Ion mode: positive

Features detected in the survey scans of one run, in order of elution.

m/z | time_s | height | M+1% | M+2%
616.570 | 939 | 3.9e1 | - | -
661.649 | 939 | 2.6e1 | - | -
541.197 | 939 | 1.6e1 | - | -
568.578 | 940 | 5.4e1 | 47 | -
660.631 | 940 | 3.7e1 | - | -
284.910 | 940 | 2.4e1 | - | -
563.529 | 940 | 2.2e1 | - | -
511.494 | 940 | 1.9e1 | - | -
618.415 | 940 | 1.8e1 | - | -
611.636 | 940 | 1.7e1 | - | -
244.891 | 940 | 1.3e1 | - | -
593.589 | 940 | 3.5e1 | - | -
647.634 | 940 | 2.9e1 | - | -
413.267 | 940 | 2.7e1 | - | -
539.527 | 940 | 2.5e1 | - | -
511.504 | 940 | 2.4e1 | - | -
573.404 | 940 | 2.1e1 | - | -
570.592 | 940 | 2.0e1 | - | -
584.502 | 940 | 1.9e1 | - | -
927.233 | 940 | 1.7e1 | - | -
468.450 | 940 | 1.5e1 | - | -
117.966 | 940 | 1.5e1 | - | -
547.495 | 940 | 1.4e1 | - | -
531.258 | 940 | 1.2e1 | - | -
608.607 | 941 | 5.7e1 | - | -
582.592 | 941 | 5.6e1 | - | -
602.569 | 941 | 4.8e1 | - | -
794.581 | 941 | 4.6e1 | - | -
546.501 | 941 | 3.6e1 | - | -
553.549 | 941 | 3.0e1 | - | -
532.483 | 941 | 2.8e1 | - | -
525.520 | 941 | 2.4e1 | - | -
653.685 | 941 | 2.2e1 | - | -
535.495 | 941 | 2.1e1 | - | -
514.542 | 941 | 1.6e1 | - | -
384.353 | 941 | 1.2e1 | - | -
644.614 | 942 | 4.2e1 | - | -
609.618 | 942 | 3.2e1 | - | -
617.427 | 942 | 3.0e1 | - | -
498.504 | 942 | 2.7e1 | - | -
615.539 | 942 | 2.7e1 | - | -
544.479 | 942 | 1.9e1 | - | -
521.492 | 942 | 1.5e1 | - | -
534.495 | 942 | 3.4e1 | - | -
567.568 | 942 | 3.4e1 | - | -
621.613 | 942 | 3.1e1 | - | -
623.621 | 942 | 3.0e1 | - | -
520.481 | 942 | 2.7e1 | - | -
215.125 | 942 | 2.4e1 | - | -
185.115 | 942 | 1.5e1 | - | -
652.651 | 943 | 4.1e1 | - | -
674.662 | 943 | 3.7e1 | - | -
313.267 | 943 | 3.1e1 | - | -
690.688 | 943 | 2.7e1 | - | -
598.622 | 943 | 2.1e1 | - | -
702.686 | 943 | 2.0e1 | - | -
497.481 | 943 | 1.9e1 | - | -
129.990 | 943 | 1.8e1 | - | -
138.976 | 943 | 1.4e1 | - | -
162.911 | 943 | 1.1e1 | - | -
536.518 | 943 | 5.3e1 | - | -
406.326 | 943 | 4.7e1 | - | -
338.344 | 943 | 4.7e1 | - | -
672.640 | 943 | 4.3e1 | - | -
579.560 | 943 | 3.5e1 | - | -
558.497 | 943 | 2.5e1 | - | -
647.623 | 943 | 2.3e1 | - | -
570.602 | 943 | 1.9e1 | - | -
716.211 | 943 | 1.2e1 | - | -
456.453 | 943 | 1.1e1 | - | -
338.340 | 944 | 4.6e1 | - | -
600.541 | 944 | 3.4e1 | - | -
496.485 | 944 | 2.7e1 | - | -
720.735 | 944 | 2.6e1 | - | -
556.572 | 944 | 2.5e1 | - | -
441.298 | 944 | 2.3e1 | - | -
492.454 | 944 | 1.7e1 | - | -
226.953 | 944 | 1.5e1 | - | -
170.099 | 944 | 1.1e1 | - | -
648.637 | 944 | 5.5e1 | - | -
595.604 | 944 | 3.8e1 | - | -
413.274 | 944 | 2.7e1 | - | -
686.654 | 944 | 2.7e1 | 64 | -
677.671 | 944 | 2.1e1 | - | -
182.192 | 944 | 2.0e1 | - | -
716.698 | 944 | 1.6e1 | - | -
705.704 | 944 | 1.4e1 | - | -
634.620 | 945 | 5.6e1 | - | -
427.299 | 945 | 3.1e1 | - | -
555.571 | 945 | 2.7e1 | - | -
455.278 | 945 | 1.7e1 | - | -
102.127 | 945 | 1.7e1 | - | -
453.793 | 945 | 1.6e1 | - | -
588.547 | 945 | 4.9e1 | - | -
145.956 | 945 | 4.1e1 | - | -
561.520 | 945 | 2.6e1 | - | -
508.264 | 945 | 2.3e1 | - | -
339.345 | 945 | 1.4e1 | - | -
534.503 | 946 | 5.7e1 | 48 | -
658.628 | 946 | 3.5e1 | - | -
494.471 | 946 | 2.8e1 | - | -
514.530 | 946 | 1.8e1 | - | -
630.591 | 946 | 5.0e1 | 59 | -
664.660 | 946 | 4.6e1 | - | -
560.507 | 946 | 3.3e1 | - | -
690.683 | 946 | 3.3e1 | 55 | -
653.673 | 946 | 1.9e1 | - | -
138.980 | 946 | 1.8e1 | - | -
112.088 | 946 | 1.7e1 | - | -
500.510 | 946 | 1.4e1 | - | -
103.958 | 947 | 2.4e1 | - | -
484.478 | 947 | 2.2e1 | - | -
245.884 | 947 | 2.2e1 | - | -
470.475 | 947 | 1.5e1 | - | -
466.423 | 947 | 1.3e1 | - | -
638.651 | 947 | 4.5e1 | - | -
688.668 | 947 | 3.1e1 | - | -
597.606 | 947 | 2.2e1 | - | -
712.677 | 947 | 1.9e1 | - | -
587.534 | 947 | 1.9e1 | - | -
472.490 | 947 | 1.5e1 | - | -
511.504 | 947 | 1.4e1 | - | -
495.475 | 947 | 1.3e1 | - | -
101.966 | 947 | 1.1e1 | - | -
634.630 | 948 | 4.9e1 | - | -
616.568 | 948 | 4.7e1 | - | -
548.509 | 948 | 4.6e1 | - | -
642.598 | 948 | 3.7e1 | 58 | -
523.508 | 948 | 3.0e1 | - | -
541.548 | 948 | 2.6e1 | - | -
574.406 | 948 | 1.6e1 | - | -
671.638 | 948 | 1.4e1 | - | -
593.570 | 948 | 3.6e1 | - | -
647.628 | 948 | 3.1e1 | - | -
656.605 | 948 | 2.9e1 | - | -
482.466 | 948 | 2.1e1 | - | -
668.615 | 948 | 1.6e1 | - | -
611.634 | 948 | 1.6e1 | - | -
533.474 | 948 | 1.5e1 | - | -
650.659 | 949 | 4.9e1 | - | -
534.496 | 949 | 4.3e1 | - | -
496.477 | 949 | 3.3e1 | - | -
628.579 | 949 | 3.1e1 | - | -
520.489 | 949 | 2.8e1 | - | -
694.714 | 949 | 2.8e1 | - | -
223.993 | 949 | 2.5e1 | - | -
215.129 | 949 | 2.2e1 | - | -
500.499 | 949 | 1.7e1 | - | -
740.709 | 949 | 1.4e1 | - | -
617.418 | 949 | 1.4e1 | - | -
483.463 | 949 | 1.3e1 | - | -
562.526 | 949 | 5.4e1 | - | -
676.666 | 949 | 4.8e1 | - | -
638.656 | 949 | 4.7e1 | - | -
660.645 | 949 | 4.5e1 | - | -
605.581 | 949 | 3.8e1 | - | -
702.686 | 949 | 3.5e1 | - | -
563.528 | 949 | 3.3e1 | - | -
427.293 | 949 | 2.2e1 | - | -
698.655 | 949 | 2.1e1 | - | -
406.334 | 949 | 2.0e1 | - | -
927.248 | 949 | 1.9e1 | - | -
524.405 | 949 | 1.7e1 | - | -
728.708 | 949 | 1.6e1 | - | -
742.723 | 949 | 1.4e1 | - | -
599.419 | 949 | 1.3e1 | - | -
711.446 | 949 | 1.0e1 | - | -
779.519 | 949 | 1.0e1 | - | -
635.618 | 950 | 3.4e1 | - | -
542.566 | 950 | 3.0e1 | - | -
718.708 | 950 | 2.2e1 | - | -
568.441 | 950 | 1.9e1 | - | -
399.302 | 950 | 1.9e1 | - | -
158.967 | 950 | 1.8e1 | - | -
529.370 | 950 | 4.7e1 | - | -
560.516 | 950 | 4.1e1 | - | -
607.596 | 950 | 3.9e1 | - | -
551.533 | 950 | 3.7e1 | - | -
964.617 | 950 | 3.3e1 | - | -
146.980 | 950 | 3.2e1 | - | -
556.576 | 950 | 2.6e1 | - | -
575.537 | 950 | 2.4e1 | - | -
720.717 | 950 | 2.3e1 | - | -
714.687 | 950 | 2.2e1 | - | -
383.274 | 950 | 2.1e1 | - | -
245.886 | 950 | 1.9e1 | - | -
453.787 | 950 | 1.7e1 | - | -
582.581 | 951 | 4.7e1 | - | -
678.691 | 951 | 3.8e1 | - | -
658.622 | 951 | 3.6e1 | - | -
649.648 | 951 | 3.4e1 | - | -
672.634 | 951 | 2.9e1 | - | -
689.676 | 951 | 2.3e1 | - | -
675.651 | 951 | 2.3e1 | - | -
527.531 | 951 | 1.8e1 | - | -
1167.668 | 951 | 1.5e1 | - | -
468.459 | 951 | 1.4e1 | - | -
759.582 | 951 | 1.4e1 | - | -
624.638 | 951 | 5.7e1 | - | -
633.600 | 951 | 3.9e1 | - | -
